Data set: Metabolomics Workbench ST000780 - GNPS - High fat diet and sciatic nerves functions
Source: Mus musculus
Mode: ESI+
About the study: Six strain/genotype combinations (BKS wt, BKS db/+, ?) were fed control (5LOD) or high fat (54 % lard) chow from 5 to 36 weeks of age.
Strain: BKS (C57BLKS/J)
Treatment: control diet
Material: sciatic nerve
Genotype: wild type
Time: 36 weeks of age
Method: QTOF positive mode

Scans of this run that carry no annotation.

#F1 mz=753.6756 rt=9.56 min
# Ion m/z,RA
59.0629,95
89.0583,17
164.0111,10
177.1169,26
392.2856,7
523.4722,9
550.4973,27
612.5287,23
633.5599,14
655.5604,14
694.5074,25
694.5253,32
710.5049,55
710.5276,10
744.9449,51
753.6648,1000

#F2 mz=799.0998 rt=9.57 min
# Ion m/z,RA
217.0183,523
393.0413,28
409.7425,10
411.0463,1000
587.0554,19
587.0772,21
605.0742,281
780.6623,17
799.1047,191

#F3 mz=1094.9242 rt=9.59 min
# Ion m/z,RA
195.0366,28
196.0385,5
264.2693,11
308.2985,8
394.4074,7
395.4060,6
559.5577,6
576.5780,7
604.5912,8
620.5980,9
628.5894,5
628.6126,7
630.6105,5
646.5996,6
689.6393,8
873.7188,6
900.7360,85
976.8582,11
977.8553,119
995.8703,40
999.7865,6
1018.8603,61
1029.8300,6
1032.8541,9
1034.6112,6
1034.7739,10
1034.8313,17
1036.8676,7
1059.8596,12
1059.9003,18
1076.8840,70
1077.8912,18
1077.9377,6
1091.4041,6
1094.9189,1000

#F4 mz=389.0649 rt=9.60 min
# Ion m/z,RA
116.9686,262
134.9790,44
152.9897,18
195.0365,1000
329.0070,18
371.0546,193
389.0655,62

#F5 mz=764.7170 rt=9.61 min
# Ion m/z,RA
121.1016,11
135.1169,15
155.1435,11
183.1749,10
211.2060,11
237.2217,22
263.2375,23
265.2535,18
437.3610,27
465.3940,571
467.4095,360
491.4093,518
493.4245,1000
519.4408,551
521.4564,495
547.4720,512
549.4884,179
575.5035,574
577.5182,93
603.5344,183
631.5669,30
747.6474,73
762.2272,27

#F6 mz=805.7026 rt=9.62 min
# Ion m/z,RA
59.0631,254
690.6462,193
788.6407,7
803.1241,10
805.7005,1000

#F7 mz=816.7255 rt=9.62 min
# Ion m/z,RA
184.0740,1000
185.0769,112
392.2894,46
425.3978,107
517.4216,46
519.4409,359
543.4387,34
544.4432,79
545.4540,637
547.4694,237
548.4727,170
549.4794,219
571.4687,52
573.4866,432
575.4981,92
576.5093,34
577.5096,38
599.5086,30
675.6652,40
798.6849,77
799.6773,191

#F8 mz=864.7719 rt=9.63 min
# Ion m/z,RA
239.2429,6
279.2314,7
311.2583,6
313.2763,10
449.3609,9
451.3812,10
467.3692,13
493.3909,12
519.4446,11
543.4413,6
547.4655,16
549.4871,113
551.5004,47
563.4601,14
565.4806,155
567.4382,9
573.4859,46
575.4987,29
575.5262,6
577.5183,278
591.4976,450
592.4959,6
593.4426,6
593.5125,64
597.4848,17
601.5242,10
619.5206,22
681.5895,8
689.6425,9
782.5610,12
805.6236,6
829.6469,6
829.7205,28
847.7379,131
862.0172,7
864.7622,1000

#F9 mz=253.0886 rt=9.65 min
# Ion m/z,RA
59.0633,495
88.9386,26
114.9521,24
116.9689,741
134.9785,66
152.9890,31
193.0036,11
195.0367,1000
253.0905,107

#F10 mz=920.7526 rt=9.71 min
# Ion m/z,RA
339.2913,11
465.3597,48
467.3746,16
475.3789,18
477.3916,18
491.3722,29
493.3873,53
501.3936,13
503.4088,25
505.4274,10
507.3687,12
507.3902,8
509.3792,11
573.4885,25
574.4936,10
575.5004,154
577.5158,20
601.5205,42
603.5343,455
605.5438,27
606.5494,9
620.5301,11
621.5406,27
629.5448,18
631.5644,18
651.5449,14
735.6395,27
757.6346,28
763.6373,14
764.6407,32
774.6440,9
775.6727,54
820.6682,11
885.7800,144
903.8012,52
920.7548,1000

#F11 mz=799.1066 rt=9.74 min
# Ion m/z,RA
217.0181,628
393.0307,37
411.0461,1000
587.0596,65
605.0738,353
780.6797,16
781.0829,21
799.0990,194

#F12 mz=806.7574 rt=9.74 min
# Ion m/z,RA
59.0637,113
100.1135,97
184.0713,59
505.4228,36
506.4242,112
507.4363,127
508.4416,207
509.4460,170
519.4527,41
520.4401,107
521.4515,140
533.4554,237
534.4576,571
535.4628,680
547.4747,92
548.4758,197
549.4747,179
550.4885,49
551.5040,33
561.4758,39
561.5003,29
562.4904,142
563.4919,212
574.4895,92
575.4968,256
577.5026,33
602.5201,47
603.5222,101
644.5869,38
689.6381,87
691.6467,1000
746.6026,103
789.6562,95
789.7113,34
804.1352,46

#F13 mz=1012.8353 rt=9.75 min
# Ion m/z,RA
137.1346,9
184.0724,11
285.2421,8
311.2562,10
313.2729,118
339.2881,22
341.2951,10
409.2968,35
427.3033,31
429.3174,21
549.4830,33
549.5247,13
551.5021,131
569.5209,12
577.5134,36
577.5387,17
579.5416,11
594.5837,29
612.5955,36
640.6229,30
710.5840,29
711.5742,19
711.6022,34
738.6154,23
739.6193,46
755.6074,15
756.6393,27
818.6528,21
818.7086,17
832.7954,10
848.6794,13
850.8166,33
994.8762,20
995.6552,8
995.8545,53
1012.8356,1000

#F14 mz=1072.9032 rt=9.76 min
# Ion m/z,RA
262.2513,14
264.2699,33
427.3041,23
602.5933,12
610.5888,35
612.6078,23
620.6000,8
628.5974,116
630.6114,27
646.6194,11
1046.8671,9
1046.8969,12
1054.8971,811
1072.9009,1000

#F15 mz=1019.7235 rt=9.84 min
# Ion m/z,RA
116.9682,56
134.9789,14
195.0360,1000
825.6813,26
1019.7175,950

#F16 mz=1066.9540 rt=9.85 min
# Ion m/z,RA
184.0729,35
264.2679,23
265.2595,34
373.2726,11
391.2838,16
409.2957,16
427.3039,119
602.5839,25
603.5886,56
604.5921,58
620.5963,22
621.5972,50
622.6062,98
630.6115,13
631.6195,17
640.6207,238
648.6249,14
666.6354,24
872.7064,521
1031.9005,157
1048.8981,1000
1049.9097,93

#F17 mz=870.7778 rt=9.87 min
# Ion m/z,RA
184.0744,82
237.2220,16
243.2127,15
261.2228,41
262.2256,31
263.2361,39
264.2404,15
311.2570,23
312.2621,16
317.2502,14
319.2607,14
337.2752,23
338.2779,18
548.4731,17
549.4763,14
551.5023,16
570.4600,34
571.4702,213
572.4751,433
573.4830,1000
574.4908,451
575.4937,506
576.5056,20
577.5073,20
596.4772,18
597.4841,139
598.4901,408
599.4971,751
600.5065,95
601.5127,170
602.5237,22
603.5231,26
835.7054,110
852.7098,15
853.7180,932
867.9464,47

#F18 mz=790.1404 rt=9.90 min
# Ion m/z,RA
125.0004,13
184.0731,302
227.1787,19
265.2536,19
339.2856,16
341.2955,20
352.2808,30
519.4456,34
547.4601,15
575.4756,15
605.5477,1000
605.7991,21
675.6240,76

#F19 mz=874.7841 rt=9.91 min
# Ion m/z,RA
100.1127,157
184.0733,486
185.0767,72
186.0776,23
689.6409,1000

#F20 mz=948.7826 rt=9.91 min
# Ion m/z,RA
130.1228,12
262.2292,7
339.2879,10
381.3004,9
461.3578,9
463.3789,8
465.3963,14
489.3589,9
491.3690,40
493.3871,101
503.4137,38
505.4193,14
507.3682,28
509.3780,21
521.4214,11
533.4150,17
549.4188,10
601.5147,66
602.5255,8
603.5303,103
605.5317,9
617.5080,18
631.5645,12
649.5553,10
679.5661,11
761.6437,11
763.6636,18
772.6399,21
785.6718,11
792.6661,24
802.7014,8
803.6755,13
803.7014,30
835.6787,12
913.8192,12
948.7822,1000

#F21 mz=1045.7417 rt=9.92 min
# Ion m/z,RA
116.9674,58
195.0360,1000
850.6955,79
851.6982,434
1045.7389,852

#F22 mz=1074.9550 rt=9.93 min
# Ion m/z,RA
264.2686,61
427.3034,16
612.6049,80
614.6218,11
628.5999,13
630.6164,157
648.6231,25
1056.9108,1000

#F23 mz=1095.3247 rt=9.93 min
# Ion m/z,RA
59.0625,28
184.0741,65
195.0346,27
264.2697,26
428.3083,11
612.6044,19
616.6013,35
630.6080,14
634.6068,37
646.6119,11
647.6098,16
648.6283,16
649.6281,12
650.6407,12
667.6417,17
668.6537,23
900.7381,355
901.7393,1000
996.7250,16
1056.9083,77
1059.9075,35
1059.9487,15
1060.9026,373
1074.8842,33
1076.9250,110
1077.9243,31
1078.9137,116
1095.3125,776

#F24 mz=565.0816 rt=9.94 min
# Ion m/z,RA
116.9689,36
195.0365,278
268.9514,34
295.0038,13
310.9966,59
329.0083,140
353.0436,32
371.0549,1000
565.0842,75

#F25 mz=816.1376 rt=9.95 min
# Ion m/z,RA
86.0991,24
125.0034,26
184.0735,1000
185.0772,50
195.0367,20
313.2782,11
427.0109,23
517.4289,16
543.4333,11
545.4622,56
547.4744,40
549.4831,123
551.4990,27
573.4898,22
575.5104,30
577.5196,26
603.5367,11
604.0352,11
604.0523,15
622.0422,39
797.6674,62
797.6916,35
799.6909,33

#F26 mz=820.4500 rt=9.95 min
# Ion m/z,RA
121.1026,10
135.1173,11
237.2220,23
238.2259,19
263.2384,17
264.2419,16
311.2609,12
312.2621,13
519.4408,73
520.4448,184
521.4525,280
522.4600,380
523.4630,314
545.4543,32
546.4597,103
547.4705,451
548.4750,1000
549.4776,905
550.4905,23
551.4948,20
573.4883,98
574.4919,320
575.4958,398
576.5074,202
577.5109,219
601.5215,15
602.5216,62
603.5264,87
605.5381,12
785.6937,23
802.6997,20
803.7024,156
818.0961,26

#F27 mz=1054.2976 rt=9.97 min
# Ion m/z,RA
147.0653,8
195.0363,7
207.0307,9
221.0855,36
253.0905,16
264.2684,10
267.0017,7
281.0510,63
295.1030,13
341.0193,27
355.0710,139
369.1164,10
415.0316,16
429.0906,78
503.1091,69
577.1281,12
616.6048,8
617.6010,23
625.6285,6
633.6378,7
634.6385,16
635.6164,18
636.6375,9
651.6499,6
652.6469,13
653.6439,7
654.6450,11
799.1766,10
860.6909,11
860.7233,9
1018.9052,13
1035.8975,125
1036.9045,36
1037.2638,16
1037.2875,7
1054.2924,1000

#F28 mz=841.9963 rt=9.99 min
# Ion m/z,RA
184.0714,1000
543.4337,413
547.4686,277
569.4647,282
571.4781,47
573.4874,47
575.4794,391
575.5071,914
824.7484,283
825.7035,339

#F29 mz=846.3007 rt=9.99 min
# Ion m/z,RA
135.1169,11
237.2213,21
238.2248,11
263.2367,24
264.2410,15
311.2578,19
312.2603,15
545.4544,52
546.4589,108
547.4694,321
548.4728,583
549.4775,201
550.4884,35
551.4890,14
571.4688,14
572.4733,30
573.4849,464
574.4879,1000
575.4921,337
576.5048,38
577.5034,15
599.5012,39
600.5056,108
601.5118,69
602.5206,93
603.5247,34
810.7019,21
811.7009,15
828.7130,141
829.7170,98

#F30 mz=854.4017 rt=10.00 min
# Ion m/z,RA
508.4556,36
525.4528,18
526.4675,30
544.4649,46
545.4665,43
547.4735,148
549.4953,31
549.7776,108
567.4510,19
569.4438,50
569.4667,68
571.4652,28
572.4705,19
573.4929,134
574.4781,19
575.4897,67
595.4739,19
595.4863,81
599.4879,31
599.5093,94
599.5419,26
600.5005,177
612.8739,20
613.9033,65
618.5228,39
621.4974,46
623.4857,51
836.6802,31
836.7111,64
836.7628,23
849.6932,1000

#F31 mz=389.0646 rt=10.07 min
# Ion m/z,RA
116.9691,290
134.9792,45
152.9892,21
195.0370,1000
329.0091,15
371.0559,172
389.0670,52

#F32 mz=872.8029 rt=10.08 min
# Ion m/z,RA
121.1025,16
135.1172,16
184.0740,208
237.2215,20
245.2255,20
261.2217,50
262.2249,44
263.2361,63
264.2402,36
265.2498,23
311.2584,26
312.2624,19
318.2521,16
319.2617,16
337.2745,29
338.2769,28
339.2867,27
571.4714,101
572.4746,305
573.4825,675
574.4886,895
575.4929,1000
576.5048,430
577.5080,457
597.4852,59
598.4897,205
599.4974,484
600.5044,729
601.5082,870
602.5217,109
603.5253,147
687.6271,17
837.7222,152
854.7299,33
855.7311,989
869.9540,82

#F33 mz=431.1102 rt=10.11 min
# Ion m/z,RA
116.9684,163
134.9793,37
152.9868,12
195.0363,703
237.0841,1000
431.1147,77

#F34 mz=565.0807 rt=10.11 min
# Ion m/z,RA
116.9685,34
195.0368,255
268.9507,34
295.0037,12
310.9970,52
329.0075,126
353.0443,31
371.0546,1000
565.0830,81

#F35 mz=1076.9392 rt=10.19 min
# Ion m/z,RA
264.2687,63
427.3048,15
614.6202,64
616.6357,12
630.6140,28
632.6306,150
650.6422,21
1058.9249,1000
1076.9354,519

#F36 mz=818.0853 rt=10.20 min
# Ion m/z,RA
125.0026,15
184.0734,1000
184.0960,36
185.0824,84
186.0775,24
521.4565,80
547.4650,113
547.4869,21
573.5021,84
633.5795,325

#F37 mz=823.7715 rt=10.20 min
# Ion m/z,RA
239.2365,20
521.4573,58
522.4576,171
523.4628,301
524.4692,316
525.4769,236
526.4805,132
547.4705,91
548.4758,371
549.4790,810
550.4860,1000
551.4932,951
552.4960,728
575.5021,48
576.5051,210
577.5085,474
578.5118,477
579.5259,82
580.5323,83
605.5492,28
806.7191,60
821.1168,29

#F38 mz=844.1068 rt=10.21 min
# Ion m/z,RA
184.0744,1000
185.0748,10
337.2653,14
522.4464,34
523.4644,102
524.4630,93
525.4881,98
545.4348,121
547.4752,342
549.4777,122
549.4882,35
549.5180,104
550.4767,339
551.4772,17
551.4950,118
552.4869,157
552.5057,104
571.4586,62
571.4876,53
573.4852,618
573.5071,53
575.4854,71
575.5073,53
576.4938,36
577.5150,404
579.5156,143
599.4869,73
603.5523,55
603.5645,91
659.5582,38
659.5872,247
740.4831,40
827.7059,85

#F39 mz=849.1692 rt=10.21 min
# Ion m/z,RA
135.1182,11
237.2213,17
238.2255,14
239.2350,10
263.2377,18
264.2419,16
265.2499,11
313.2731,11
547.4712,116
548.4752,377
549.4799,504
550.4904,397
551.4938,414
552.4953,18
573.4877,103
574.4900,374
575.4960,650
576.5049,819
577.5081,1000
578.5139,47
579.5236,12
601.5161,28
602.5200,111
603.5253,161
604.5347,30
605.5359,32
813.7220,20
831.7312,148
846.0345,19

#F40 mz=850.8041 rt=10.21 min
# Ion m/z,RA
264.2412,21
547.4679,21
548.4720,121
549.4760,343
550.4818,523
551.4901,571
552.4945,402
553.4992,237
573.4900,22
574.4905,114
575.4911,367
576.4962,742
577.5056,1000
578.5112,952
579.5143,615
602.5237,26
603.5182,88
604.5270,129
605.5306,121
606.5459,22
607.5451,22
815.7170,26
832.7473,19
833.7352,202
